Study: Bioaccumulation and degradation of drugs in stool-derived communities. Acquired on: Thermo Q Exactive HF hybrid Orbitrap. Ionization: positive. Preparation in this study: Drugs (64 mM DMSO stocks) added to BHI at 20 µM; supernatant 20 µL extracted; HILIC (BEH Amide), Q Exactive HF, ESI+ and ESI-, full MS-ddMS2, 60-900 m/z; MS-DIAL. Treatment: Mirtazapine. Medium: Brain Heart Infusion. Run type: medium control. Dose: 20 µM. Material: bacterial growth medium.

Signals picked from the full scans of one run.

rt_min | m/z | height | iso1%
2.28 | 260.143 | 3.3e6 | -
2.28 | 84.081 | 3.3e6 | -
2.28 | 408.224 | 2.4e6 | -
2.28 | 287.172 | 2.0e6 | -
2.28 | 601.334 | 1.5e6 | -
2.28 | 189.113 | 1.1e6 | -
2.28 | 217.118 | 1.1e6 | -
2.28 | 182.985 | 1.1e6 | -
2.28 | 213.160 | 9.8e5 | -
2.28 | 201.123 | 7.0e5 | -
2.28 | 185.165 | 5.0e5 | -
2.28 | 237.135 | 4.2e5 | -
2.28 | 499.199 | 3.4e6 | 30
2.28 | 477.237 | 2.8e6 | 28
2.28 | 553.335 | 2.6e6 | -
2.28 | 215.139 | 1.7e6 | -
2.28 | 96.310 | 1.5e6 | -
2.28 | 269.126 | 1.4e6 | -
2.28 | 96.312 | 1.1e6 | -
2.28 | 370.174 | 1.1e6 | -
2.28 | 268.202 | 9.5e5 | -
2.28 | 712.414 | 7.4e5 | -
2.28 | 272.161 | 6.5e5 | -
2.29 | 210.129 | 4.3e6 | -
2.29 | 144.081 | 3.9e6 | -
2.29 | 247.059 | 3.9e6 | -
2.29 | 159.092 | 3.0e6 | -
2.29 | 409.187 | 2.6e6 | -
2.29 | 145.108 | 2.1e6 | -
2.29 | 515.194 | 2.1e6 | -
2.29 | 591.291 | 2.1e6 | 38
2.29 | 132.081 | 1.9e6 | -
2.29 | 206.095 | 1.8e6 | -
2.29 | 207.113 | 1.3e6 | -
2.29 | 192.096 | 1.2e6 | -
2.29 | 93.070 | 1.1e6 | -
2.29 | 354.942 | 9.8e5 | -
2.29 | 240.145 | 7.4e5 | -
2.29 | 117.058 | 4.8e5 | -
2.30 | 91.055 | 3.4e6 | -
2.30 | 282.049 | 3.0e6 | -
2.30 | 664.191 | 2.5e6 | -
2.30 | 190.086 | 1.7e6 | -
2.30 | 315.182 | 1.7e6 | -
2.30 | 77.039 | 1.4e6 | -
2.30 | 353.137 | 1.2e6 | -
2.30 | 119.073 | 7.7e5 | -
2.30 | 105.070 | 5.5e5 | -
2.30 | 303.211 | 5.4e5 | -
2.30 | 457.197 | 3.9e6 | -
2.30 | 130.065 | 2.7e6 | -
2.30 | 484.044 | 2.5e6 | -
2.30 | 166.688 | 2.4e6 | -
2.30 | 315.931 | 2.1e6 | -
2.30 | 121.078 | 2.0e6 | -
2.30 | 437.216 | 1.8e6 | -
2.30 | 114.893 | 1.6e6 | -
2.30 | 146.165 | 1.2e6 | -
2.30 | 112.051 | 1.2e6 | -
2.30 | 545.118 | 1.1e6 | -
2.30 | 554.338 | 9.8e5 | -
2.31 | 112.896 | 3.8e6 | -
2.31 | 433.244 | 2.2e6 | 36
2.31 | 404.135 | 2.0e6 | -
2.31 | 252.046 | 1.9e6 | -
2.31 | 471.201 | 1.6e6 | -
2.31 | 244.093 | 1.6e6 | -
2.31 | 331.117 | 1.2e6 | -
2.31 | 117.102 | 1.2e6 | -
2.31 | 602.366 | 1.1e6 | -
2.31 | 158.118 | 9.3e5 | -
2.31 | 409.921 | 2.9e6 | -
2.31 | 206.886 | 2.7e6 | -
2.31 | 411.049 | 2.7e6 | -
2.31 | 100.076 | 2.1e6 | -
2.31 | 124.923 | 2.0e6 | -
2.31 | 399.260 | 1.8e6 | -
2.31 | 201.089 | 1.4e6 | -
2.31 | 302.150 | 1.3e6 | -
2.31 | 79.990 | 7.9e5 | -
2.31 | 403.149 | 6.8e5 | -
2.32 | 292.845 | 2.0e6 | -
2.32 | 427.219 | 1.8e6 | -
2.32 | 132.528 | 1.7e6 | -
2.32 | 293.973 | 1.6e6 | -
2.32 | 377.935 | 1.6e6 | -
2.32 | 131.677 | 1.5e6 | -
2.32 | 465.175 | 1.1e6 | -
2.32 | 249.127 | 1.0e6 | -
2.32 | 488.096 | 6.8e5 | -
2.32 | 365.193 | 6.1e5 | -
2.33 | 375.937 | 4.4e6 | -
2.33 | 265.112 | 3.7e6 | 22
2.33 | 377.064 | 3.6e6 | -
2.33 | 459.898 | 1.6e6 | -
2.33 | 524.308 | 1.6e6 | 39
2.33 | 461.025 | 1.5e6 | -
2.33 | 379.062 | 8.2e5 | -
2.33 | 558.314 | 8.2e5 | -
2.33 | 628.948 | 7.9e5 | -
2.33 | 75.032 | 6.2e5 | -
2.33 | 374.809 | 5.7e5 | -
2.33 | 173.128 | 2.6e6 | -
2.33 | 345.184 | 1.3e6 | -
2.33 | 431.232 | 1.2e6 | -
2.33 | 544.987 | 8.8e5 | -
2.33 | 302.521 | 8.4e5 | -
2.33 | 469.188 | 6.0e5 | -
2.33 | 828.942 | 4.9e5 | -
2.33 | 114.066 | 4.8e5 | -
2.33 | 329.005 | 4.4e5 | -
2.34 | 242.161 | 1.7e6 | -
2.34 | 195.161 | 1.5e6 | -
2.34 | 227.152 | 1.4e6 | -
2.34 | 301.095 | 1.0e6 | -
2.35 | 305.066 | 1.7e6 | -
2.35 | 358.128 | 7.7e5 | -
2.35 | 391.208 | 7.0e5 | -
2.35 | 669.394 | 6.8e5 | -
2.35 | 656.215 | 6.6e5 | -
2.35 | 626.308 | 6.0e5 | -
2.35 | 334.179 | 5.3e5 | -
2.35 | 586.263 | 3.6e5 | -
2.35 | 295.165 | 2.6e6 | -
2.35 | 618.259 | 2.0e6 | 36
2.35 | 332.218 | 1.7e6 | -
2.35 | 300.041 | 1.3e6 | -
2.35 | 359.229 | 8.0e5 | -
2.35 | 607.382 | 7.9e5 | -
2.35 | 548.307 | 7.3e5 | -
2.35 | 562.291 | 7.1e5 | -
2.35 | 88.112 | 7.0e5 | -
2.35 | 347.192 | 4.5e5 | -
2.36 | 203.223 | 4.0e6 | -
2.36 | 330.166 | 3.6e6 | -
2.36 | 196.097 | 2.0e6 | -
2.36 | 360.192 | 1.6e6 | -
2.36 | 711.361 | 1.5e6 | 62
2.36 | 227.139 | 1.3e6 | -
2.36 | 550.793 | 1.3e6 | 71
2.36 | 230.152 | 1.1e6 | -
2.36 | 569.770 | 9.6e5 | 83
2.36 | 171.113 | 6.6e5 | -
2.36 | 719.871 | 6.4e5 | -
2.36 | 235.119 | 6.1e5 | -
2.36 | 327.008 | 5.1e5 | -
2.36 | 89.060 | 4.3e5 | -
2.36 | 425.276 | 4.0e5 | -
2.37 | 144.102 | 3.3e6 | -
2.37 | 233.044 | 2.8e6 | -
2.37 | 588.351 | 1.7e6 | 27
2.37 | 368.122 | 1.4e6 | -
2.37 | 239.114 | 1.1e6 | -
2.37 | 286.140 | 8.5e5 | -
2.37 | 131.678 | 8.4e5 | -
2.37 | 384.190 | 7.6e5 | -
2.37 | 213.123 | 7.5e5 | -
2.37 | 397.185 | 6.4e5 | -
2.37 | 333.121 | 5.4e5 | -
2.37 | 324.096 | 4.4e5 | -
2.37 | 74.061 | 4.0e5 | -
2.38 | 182.081 | 3.3e6 | -
2.38 | 360.132 | 2.3e6 | -
2.38 | 461.261 | 2.0e6 | -
2.38 | 270.156 | 1.4e6 | -
2.38 | 160.097 | 1.4e6 | -
2.38 | 87.094 | 1.3e6 | -
2.38 | 631.345 | 1.2e6 | 44
2.38 | 204.123 | 1.1e6 | -
2.38 | 479.298 | 9.7e5 | -
2.38 | 81.017 | 7.7e5 | -
2.38 | 366.202 | 7.6e5 | -
2.38 | 379.208 | 6.6e5 | -
2.38 | 222.197 | 5.3e5 | -
2.38 | 260.053 | 5.1e5 | -
2.38 | 322.176 | 4.4e6 | 17
2.38 | 212.139 | 2.7e6 | -
2.38 | 209.128 | 2.4e6 | -
2.38 | 318.202 | 2.1e6 | -
2.38 | 839.448 | 1.7e6 | -
2.38 | 356.158 | 1.6e6 | -
2.38 | 102.092 | 8.1e5 | -
2.38 | 80.050 | 6.7e5 | -
2.38 | 102.055 | 4.9e5 | -
2.39 | 553.298 | 4.1e6 | 39
2.39 | 275.172 | 3.9e6 | -
2.39 | 320.164 | 3.4e6 | -
2.39 | 346.234 | 2.4e6 | -
2.39 | 821.440 | 2.1e6 | -
2.39 | 617.330 | 2.0e6 | -
2.39 | 614.306 | 1.6e6 | -
2.39 | 591.254 | 1.5e6 | -
2.39 | 104.071 | 1.5e6 | -
2.39 | 547.297 | 1.1e6 | -
2.39 | 429.271 | 6.9e5 | -
2.39 | 329.182 | 4.4e6 | -
2.39 | 249.127 | 4.2e6 | -
2.39 | 326.208 | 3.4e6 | -
2.40 | 117.725 | 4.0e6 | -
2.40 | 118.449 | 3.1e6 | -
